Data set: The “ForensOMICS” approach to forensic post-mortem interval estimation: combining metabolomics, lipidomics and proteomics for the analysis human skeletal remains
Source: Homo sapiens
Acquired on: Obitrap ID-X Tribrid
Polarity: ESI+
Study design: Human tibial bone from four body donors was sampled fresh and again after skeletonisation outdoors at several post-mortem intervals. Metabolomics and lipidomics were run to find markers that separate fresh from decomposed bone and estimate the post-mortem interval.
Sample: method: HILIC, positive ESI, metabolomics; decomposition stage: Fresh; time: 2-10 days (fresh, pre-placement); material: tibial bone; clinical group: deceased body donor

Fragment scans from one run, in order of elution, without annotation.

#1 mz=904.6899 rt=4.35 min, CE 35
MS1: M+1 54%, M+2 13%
118.0532 80
122.0301 65
145.9266 80
206.2490 79
214.1499 96
309.0666 100
481.0199 94

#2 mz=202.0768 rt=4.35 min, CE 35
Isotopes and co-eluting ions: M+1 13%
58.0780 3
89.9724 4
91.1011 3
102.0907 4
177.1191 3
202.0769 100

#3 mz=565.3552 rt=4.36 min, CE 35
89.0593 100
105.0696 73
133.0853 67
178.1438 38
193.0181 29
212.1209 35
282.2777 68
310.3094 77
327.3375 35
360.3861 29
386.4282 31
399.4349 39
487.0164 33
548.3317 71

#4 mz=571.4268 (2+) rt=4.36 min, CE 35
117.6011 8
129.7746 8
131.6672 9
133.0853 39
139.0564 8
154.3042 9
173.4572 100
173.4662 25
177.1116 14
273.7039 12
303.6801 10
327.1863 12
421.8807 12
453.4362 15
459.0471 11
619.3059 11
690.5029 11
702.4503 11
859.6517 16

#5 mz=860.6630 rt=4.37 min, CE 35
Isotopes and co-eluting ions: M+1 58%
133.0854 100
137.1580 50
141.0726 45
181.1091 51
409.2124 69
462.3817 71
546.8880 73

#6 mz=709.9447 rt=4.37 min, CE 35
87.0442 34
89.0599 100
93.0521 12
133.0863 41
177.1124 24
178.0553 12
226.9005 12
230.0027 13
233.2749 13
242.0137 12
304.9775 13
321.1490 13
496.2713 17
608.3972 20
699.6787 14

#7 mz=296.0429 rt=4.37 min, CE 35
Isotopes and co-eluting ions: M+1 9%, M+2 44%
116.0521 2
135.9810 4
179.9889 3
198.0000 100
207.9958 4
221.0159 14
251.0630 3
267.0036 21

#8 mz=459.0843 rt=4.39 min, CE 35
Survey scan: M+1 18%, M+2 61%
83.0599 3
100.0864 100
162.0081 55
162.9920 6
180.0186 3
198.0000 3
203.0344 6
249.0220 4
278.0611 7
279.0692 37

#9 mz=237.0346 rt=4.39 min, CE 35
55.9246 8
62.9005 6
62.9287 7
79.9551 9
84.0840 7
120.9815 10
133.0605 7
138.9921 100
148.9881 7
162.0078 13
169.9324 7
207.9952 22

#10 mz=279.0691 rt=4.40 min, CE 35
57.0696 5
59.0602 4
96.0672 4
109.1083 4
122.8730 4
129.0892 4
149.0227 40
162.0080 75
162.9921 21
173.0505 9
176.8887 5
180.0186 7
186.0078 5
201.0458 14
203.0343 7
219.0561 100
220.8676 4
279.0723 8

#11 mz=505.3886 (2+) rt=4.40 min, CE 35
99.0723 10
99.7155 10
102.0671 14
109.5576 13
125.9514 17
129.6743 17
130.4240 17
133.0852 100
144.7922 16
173.4573 26
177.1116 27
178.4118 17
221.1369 43
255.9752 21
294.1360 18
356.7998 22
362.2209 52
512.5606 26
547.3301 24
769.6590 28

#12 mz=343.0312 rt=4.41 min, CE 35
73.0210 12
100.0864 100
103.9110 13
162.0080 27
220.0202 13
240.2314 21
279.0687 22

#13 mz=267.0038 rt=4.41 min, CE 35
107.9914 25
198.0000 100
199.9282 23
242.8894 26
247.0749 22

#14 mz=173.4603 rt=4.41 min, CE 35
53.8514 29
64.8834 25
78.2290 32
104.5787 30
105.0287 29
123.2659 28
173.4632 100

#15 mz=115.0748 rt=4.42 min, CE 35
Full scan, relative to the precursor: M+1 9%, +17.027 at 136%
55.0539 100
70.0647 43
70.0669 12
73.0644 50

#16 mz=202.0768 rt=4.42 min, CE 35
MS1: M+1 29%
103.0133 3
130.9620 3
162.0582 3
202.0769 100

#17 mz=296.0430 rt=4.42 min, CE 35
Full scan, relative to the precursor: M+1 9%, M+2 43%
116.0522 3
135.9812 5
158.9970 2
179.9894 3
198.0000 100
221.0159 37
251.0628 2
267.0035 18

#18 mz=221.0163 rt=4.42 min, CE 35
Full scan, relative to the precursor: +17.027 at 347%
62.9288 11
119.8349 5
135.0429 6
135.9812 13
198.0000 100
221.0156 12

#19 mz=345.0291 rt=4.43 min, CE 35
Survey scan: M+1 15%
62.9573 20
98.0068 20
100.0863 100
103.0595 21
134.0670 23
144.1665 20
150.9999 20
191.7814 27
219.1800 22
325.3928 21

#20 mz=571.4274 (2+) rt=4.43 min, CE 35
119.5119 11
133.0853 100
134.0886 17
147.3438 11
147.3538 25
147.3640 17
147.3723 17
147.3828 14
147.4261 12
169.2447 14
173.4569 24
177.1116 36
221.1372 15
275.9005 17
280.0876 15
283.1742 18
359.7185 14
428.7635 23
487.1222 17
563.9183 17
628.6281 17
697.4401 17

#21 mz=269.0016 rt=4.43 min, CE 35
68.9529 32
81.0694 30
82.0923 30
199.9980 100
240.3008 31

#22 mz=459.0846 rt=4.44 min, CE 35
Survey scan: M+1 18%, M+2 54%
83.0599 4
100.0864 100
162.0080 48
162.9919 7
180.0183 8
197.9999 4
203.0345 14
249.0223 2
278.0612 4
279.0690 27

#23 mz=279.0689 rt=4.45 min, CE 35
71.0288 5
75.0682 4
95.0488 5
100.0867 5
145.9345 5
149.0225 42
162.0078 27
162.9920 18
173.0509 6
182.9797 5
201.0453 15
215.9215 4
219.0560 100
268.7927 5

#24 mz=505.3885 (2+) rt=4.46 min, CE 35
117.0906 15
130.0684 11
133.0852 100
147.3361 16
147.3463 17
147.3550 21
147.3648 22
147.3730 14
147.3835 12
161.5931 12
169.7789 12
173.4603 29
177.1116 23
217.1701 13
218.4282 14
221.1371 41
362.2198 18
514.3112 14
531.8076 14
547.3268 17
565.3594 14
635.3796 22

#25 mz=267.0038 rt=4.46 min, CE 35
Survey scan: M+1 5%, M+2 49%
65.0972 13
68.0550 13
70.9175 13
83.0253 13
98.9835 20
101.8625 14
135.9814 16
194.7891 14
198.0002 100
221.0158 26
251.0549 16

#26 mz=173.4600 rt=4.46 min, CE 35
57.1214 48
59.3742 54
71.8711 53
76.3623 50
90.5500 47
96.2399 54
102.4318 47
103.8215 50
133.6665 49
149.8836 48
154.0572 55
173.4580 100

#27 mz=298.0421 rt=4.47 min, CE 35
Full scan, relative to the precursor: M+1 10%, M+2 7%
138.9196 15
197.9995 15
199.9980 100
201.0011 98
223.0135 16
270.0049 19
291.0895 12

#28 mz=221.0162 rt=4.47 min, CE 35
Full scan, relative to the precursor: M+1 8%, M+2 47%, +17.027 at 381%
62.9286 12
76.0738 5
116.1109 5
125.0219 5
135.9811 16
137.9521 5
197.9999 100
221.0157 17

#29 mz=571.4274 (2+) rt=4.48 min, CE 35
107.3915 11
109.7762 14
117.0905 17
128.0244 16
133.0804 15
133.0853 100
134.0892 16
145.2658 15
155.7437 17
160.1132 16
164.0943 20
173.4576 77
177.1113 41
179.0891 14
200.3386 20
208.8753 17
221.1367 37
270.1358 23
303.8659 21
341.3393 20
428.7627 38
905.6927 24

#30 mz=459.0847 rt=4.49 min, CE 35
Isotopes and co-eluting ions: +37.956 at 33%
67.0270 19
100.0864 100
144.0533 18
162.0079 47
279.0691 41

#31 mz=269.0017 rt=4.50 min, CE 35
59.0507 85
97.0384 95
139.9453 84
195.8857 83
221.1024 94
238.7576 100

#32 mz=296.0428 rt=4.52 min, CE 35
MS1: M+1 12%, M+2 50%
116.0523 3
135.9812 5
179.9894 4
198.0000 100
221.0159 31
267.0038 12

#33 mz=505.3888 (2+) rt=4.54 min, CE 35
113.8375 10
133.0852 68
135.1098 10
150.0327 12
150.3367 10
171.8576 11
173.4545 49
173.4640 100
177.1114 35
186.0433 13
199.1240 21
201.4604 11
204.4572 15
210.0668 14
212.8500 16
221.1377 33
362.2228 30
378.0402 14
459.2799 21
643.4320 16
789.0605 17
791.2864 16

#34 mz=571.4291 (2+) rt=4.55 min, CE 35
114.0844 8
133.0852 37
133.3171 8
140.5694 9
140.7880 9
145.3986 11
149.7920 10
169.9097 11
171.8382 12
173.0864 11
173.4625 100
203.4882 12
217.0271 11
221.1375 17
227.3153 11
275.3036 13
290.0686 14
316.7495 12
324.2083 13
404.3996 16
406.5505 12
430.8511 13

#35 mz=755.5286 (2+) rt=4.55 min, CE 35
133.0852 100
147.3358 30
147.3441 39
147.3537 47
147.3632 69
147.3714 44
147.3805 42
166.2883 30
170.6705 30
173.4590 80
177.1114 38
190.3215 29
221.1378 54
249.3629 28
268.3905 35
353.0284 33
364.5160 32
369.4027 32
391.5010 32
608.4639 33
1087.2502 37
1108.5483 37

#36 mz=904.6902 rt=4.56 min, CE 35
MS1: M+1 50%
114.9769 54
133.0855 75
243.0129 81
425.4399 85
454.9929 88
484.3487 91
582.5654 100
598.1360 95
888.6718 94

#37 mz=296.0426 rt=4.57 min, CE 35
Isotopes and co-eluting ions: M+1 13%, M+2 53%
62.0364 4
62.0394 4
62.9289 3
76.0324 3
104.9589 3
135.9813 7
137.8634 3
142.1827 4
198.0001 100
221.0162 16
267.0038 16

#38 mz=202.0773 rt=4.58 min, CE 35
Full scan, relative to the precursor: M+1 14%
59.9522 3
97.0698 3
157.0601 4
202.0769 100

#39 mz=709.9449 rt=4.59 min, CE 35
87.0440 24
89.0599 100
108.9977 11
112.0820 10
133.0262 14
133.0863 65
177.1120 22
221.1381 18
239.0469 11
340.6916 12
509.5976 11
580.6434 11
608.3964 19
625.0366 12
656.8644 11
658.9749 13
664.4576 24

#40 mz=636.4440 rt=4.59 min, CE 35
87.0436 77
89.0593 100
112.1057 34
133.0854 55
326.2516 31
462.8988 33
584.4004 36
619.9615 35

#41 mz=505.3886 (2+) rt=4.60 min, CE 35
104.2530 10
109.0420 14
114.3458 10
133.0853 100
148.9537 14
160.7375 12
166.7735 14
173.4588 71
177.1112 38
186.8927 15
187.4495 18
188.6980 14
221.1373 27
233.0654 14
327.3584 16
362.2212 45
389.0540 17
575.9879 21
601.1814 16
962.0278 16

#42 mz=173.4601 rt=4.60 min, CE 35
57.0590 57
67.9975 54
72.0804 100
79.0713 59

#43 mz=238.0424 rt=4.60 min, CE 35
64.0448 100
69.0385 94
83.0058 89
86.1034 83
197.9995 95

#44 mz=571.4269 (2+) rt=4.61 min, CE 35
133.0852 100
134.0404 12
152.5860 16
162.6103 15
173.4580 39
176.3801 16
177.1113 48
185.7215 16
199.1248 15
203.9314 18
221.1371 21
426.1443 17
456.4078 19
888.6624 20
1000.2803 19
1087.8348 17

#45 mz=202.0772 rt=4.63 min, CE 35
54.0901 3
66.1975 3
78.6065 3
91.6888 3
98.4669 4
155.5353 3
156.0846 3
173.4586 32
190.2639 3
202.0769 100

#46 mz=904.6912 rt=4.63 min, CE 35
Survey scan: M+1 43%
133.0851 100
141.0321 36
790.9920 52
845.4484 49
893.3110 58

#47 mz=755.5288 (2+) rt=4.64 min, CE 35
133.0759 5
133.0854 12
145.7737 5
151.3538 6
173.4600 100
191.5973 7
202.6144 7
209.2640 7
211.8131 6
221.1375 7
258.8205 8
314.2702 8
316.7254 7
328.9769 7
352.0432 7
368.5966 6
473.1258 8
654.1791 9
774.6894 7
894.2558 9
1285.9960 10
1408.5197 9

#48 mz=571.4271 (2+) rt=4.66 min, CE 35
117.0904 14
131.2706 12
133.0851 66
140.2248 12
140.8048 13
142.1366 13
148.0940 12
148.3976 13
173.4543 36
173.4636 100
177.1116 44
182.2066 13
188.0595 14
201.1535 13
209.3149 15
221.1368 18
428.2615 23
708.7494 16
754.5468 16
785.4854 20
951.3712 18
1127.2844 18

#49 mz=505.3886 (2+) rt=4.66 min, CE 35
104.2047 5
106.2393 5
107.6123 4
109.1332 5
123.1298 6
133.0852 51
140.1454 6
162.4405 7
162.4655 6
173.4608 100
177.1115 24
221.1377 9
221.6518 7
236.8250 7
296.2158 7
346.4391 9
362.2222 12
368.0735 7
452.6590 8
479.0004 8
547.3298 9
633.2657 8

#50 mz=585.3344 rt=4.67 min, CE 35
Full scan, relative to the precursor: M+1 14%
81.1116 17
133.0847 19
177.1101 15
246.8174 19
284.1595 64
341.1808 93
412.2183 100
511.2860 24

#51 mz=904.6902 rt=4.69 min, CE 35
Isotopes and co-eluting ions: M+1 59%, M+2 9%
129.1318 45
133.0851 100
137.0513 55
137.1233 54
142.0064 48
160.8979 60
185.9754 52
202.9624 59
295.9727 64
352.8349 63
410.0530 68
486.7626 71
514.9011 77

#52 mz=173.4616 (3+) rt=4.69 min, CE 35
74.3174 50
93.4996 44
106.6490 55
122.5813 57
147.3359 66
147.3464 69
147.3561 86
147.3647 77
147.3753 72
147.3849 60
154.4372 48
156.5437 43
158.7380 47
173.4606 100
218.1822 44
234.8335 53
238.8383 51
337.7083 48
342.1955 51
390.9688 46
401.7307 46
472.7298 44

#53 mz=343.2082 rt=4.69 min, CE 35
80.8812 6
88.9876 6
128.0700 100
240.2313 16
269.1125 12

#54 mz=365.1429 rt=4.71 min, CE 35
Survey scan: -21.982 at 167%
70.0646 9
73.9222 7
98.0595 11
126.0541 7
131.1046 5
239.1014 8
242.8025 6
319.2098 6
365.1425 100

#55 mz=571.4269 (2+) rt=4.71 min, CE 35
110.4949 8
116.4912 7
133.0852 74
134.0885 10
141.3572 10
144.4912 10
149.0957 9
173.4538 23
173.4630 100
176.3938 11
177.1115 21
190.7122 11
193.8233 10
195.6763 10
221.1384 22
245.0583 12
259.4712 10
442.8271 13
470.6838 14
567.0864 14
679.3937 13

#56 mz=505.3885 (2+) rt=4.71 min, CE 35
133.0852 78
173.4564 100
173.4660 47
177.1113 35
199.1244 14
213.9049 10
221.1375 28
276.2598 10
286.0922 10
349.1255 11
362.2204 24
526.8668 10
556.6494 11
563.4456 15
599.6091 13
635.3815 13
681.2504 13
711.4113 11
741.5942 11
750.9280 14
841.7148 11
849.5422 13

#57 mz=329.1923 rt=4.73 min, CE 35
59.0601 37
69.0711 4
96.1017 5
98.9837 100
172.1711 5
174.9918 6
265.3287 5
268.2631 6

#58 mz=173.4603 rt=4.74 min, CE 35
53.0563 78
66.0179 86
82.0506 94
91.1064 100
162.9655 86
170.8549 93

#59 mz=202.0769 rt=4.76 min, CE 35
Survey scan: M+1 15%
52.9792 3
53.9066 3
117.0906 3
197.9721 3
202.0769 100

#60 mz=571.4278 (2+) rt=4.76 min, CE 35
115.4740 11
116.1776 14
117.0905 15
133.0852 100
133.1092 13
133.6125 12
134.3955 15
140.4415 14
144.0177 15
157.1492 16
163.3605 14
173.4586 49
177.1113 38
180.9051 19
181.0788 16
187.0480 14
201.3277 19
227.1972 17
255.5265 19
635.9829 18
838.0916 19
